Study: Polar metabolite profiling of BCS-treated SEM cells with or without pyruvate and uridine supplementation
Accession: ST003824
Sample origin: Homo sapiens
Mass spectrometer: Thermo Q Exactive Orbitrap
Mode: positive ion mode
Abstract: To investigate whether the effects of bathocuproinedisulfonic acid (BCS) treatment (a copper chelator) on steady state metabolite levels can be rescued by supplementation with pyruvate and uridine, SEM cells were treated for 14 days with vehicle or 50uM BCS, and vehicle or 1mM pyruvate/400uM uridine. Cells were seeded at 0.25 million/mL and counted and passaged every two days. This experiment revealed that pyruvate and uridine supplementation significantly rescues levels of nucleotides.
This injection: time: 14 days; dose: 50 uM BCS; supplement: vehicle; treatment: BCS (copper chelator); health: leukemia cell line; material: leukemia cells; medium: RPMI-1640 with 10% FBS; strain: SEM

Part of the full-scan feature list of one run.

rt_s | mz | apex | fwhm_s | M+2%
500 | 239.138 | 8.5e5 | 21 | -
500 | 202.034 | 8.0e5 | 9 | -
500 | 344.089 | 7.4e5 | 10 | -
500 | 340.985 | 7.3e5 | 9 | -
500 | 258.044 | 7.0e5 | 6 | -
500 | 98.984 | 6.6e5 | 9 | -
502 | 192.050 | 3.6e7 | 12 | 1
502 | 190.034 | 2.4e6 | 12 | 11
502 | 209.076 | 1.9e6 | 12 | -
502 | 338.340 | 1.4e6 | 9 | -
502 | 156.029 | 1.3e6 | 10 | -
502 | 448.048 | 8.4e5 | 13 | -
502 | 342.042 | 8.3e5 | 15 | -
502 | 285.046 | 7.4e5 | 13 | -
502 | 263.075 | 7.1e5 | 16 | -
502 | 499.055 | 7.0e5 | 12 | -
502 | 242.086 | 6.0e5 | 10 | -
503 | 210.060 | 5.1e6 | 10 | -
503 | 337.029 | 3.4e6 | 10 | 9
503 | 713.060 | 3.3e6 | 13 | 79
503 | 711.062 | 2.7e6 | 13 | -
503 | 338.048 | 2.5e6 | 15 | -
503 | 340.045 | 2.1e6 | 15 | -
503 | 208.045 | 2.0e6 | 10 | -
503 | 717.054 | 1.7e6 | 13 | 39
503 | 146.044 | 1.6e6 | 10 | -
503 | 709.065 | 1.4e6 | 13 | -
503 | 336.051 | 1.3e6 | 15 | -
503 | 446.051 | 1.2e6 | 12 | -
503 | 319.018 | 1.0e6 | 10 | -
503 | 444.054 | 1.0e6 | 13 | -
503 | 177.043 | 9.6e5 | 15 | -
503 | 179.040 | 9.5e5 | 15 | -
503 | 144.029 | 8.0e5 | 10 | -
503 | 147.028 | 7.1e5 | 6 | -
503 | 233.026 | 6.1e5 | 10 | -
505 | 212.095 | 2.0e7 | 16 | 5
505 | 232.042 | 7.6e6 | 12 | 1
505 | 225.071 | 2.3e6 | 12 | -
505 | 214.032 | 1.8e6 | 19 | -
505 | 148.060 | 1.2e6 | 13 | -
505 | 191.066 | 9.7e5 | 19 | -
505 | 248.016 | 6.3e5 | 12 | -
505 | 166.070 | 6.0e5 | 15 | -
506 | 230.026 | 1.8e6 | 29 | -
506 | 410.071 | 6.1e5 | 11 | -
509 | 258.109 | 9.9e5 | 14 | -
515 | 141.999 | 7.0e5 | 14 | -
520 | 165.087 | 3.5e6 | 6 | -
522 | 120.065 | 9.8e6 | 12 | 1
522 | 156.076 | 5.0e6 | 5 | -
522 | 102.055 | 1.7e6 | 12 | -
522 | 74.060 | 1.1e6 | 12 | -
522 | 332.093 | 6.8e5 | 14 | -
523 | 125.076 | 4.9e6 | 9 | -
523 | 310.112 | 1.1e6 | 12 | 5
523 | 107.065 | 6.3e5 | 11 | -
523 | 78.067 | 5.9e5 | 11 | -
526 | 156.076 | 1.7e7 | 6 | -
526 | 118.079 | 2.7e6 | 6 | -
528 | 165.087 | 2.6e7 | 13 | -
528 | 164.084 | 1.1e6 | 18 | -
528 | 110.071 | 1.1e6 | 19 | -
529 | 132.065 | 6.9e7 | 16 | 1
531 | 86.060 | 1.8e6 | 16 | 5
532 | 355.066 | 1.1e6 | 13 | 5
534 | 132.076 | 2.7e7 | 10 | 2
534 | 189.196 | 1.3e6 | 39 | -
535 | 441.160 | 2.8e7 | 10 | 3
535 | 129.065 | 1.1e6 | 6 | -
535 | 251.123 | 8.1e5 | 12 | -
535 | 280.091 | 7.4e5 | 7 | -
537 | 148.060 | 8.5e5 | 6 | -
538 | 258.109 | 1.1e8 | 9 | 1
538 | 124.999 | 5.9e5 | 7 | -
539 | 333.084 | 5.2e7 | 35 | -
539 | 104.107 | 1.2e7 | 21 | -
539 | 90.055 | 1.0e7 | 10 | -
539 | 336.088 | 6.3e6 | 35 | -
539 | 94.062 | 3.7e6 | 9 | -
539 | 232.042 | 2.4e6 | 6 | -
539 | 230.026 | 8.1e5 | 6 | -
541 | 337.029 | 3.6e6 | 15 | 9
541 | 335.080 | 2.1e6 | 35 | -
541 | 666.127 | 1.8e6 | 10 | 7
541 | 143.056 | 1.5e6 | 7 | -
541 | 210.060 | 1.4e6 | 16 | -
541 | 319.018 | 1.1e6 | 15 | 13
541 | 394.075 | 8.8e5 | 24 | -
541 | 204.043 | 6.8e5 | 35 | -
542 | 192.050 | 6.1e6 | 13 | 1
542 | 174.039 | 3.3e6 | 15 | -
542 | 95.012 | 3.0e6 | 6 | -
542 | 367.003 | 9.6e5 | 15 | -
542 | 333.568 | 6.6e5 | 7 | -
542 | 501.064 | 6.4e5 | 10 | -
542 | 148.003 | 6.2e5 | 16 | -
544 | 126.022 | 2.7e7 | 13 | 5
544 | 251.036 | 2.3e6 | 12 | 8
545 | 368.080 | 2.3e6 | 16 | -
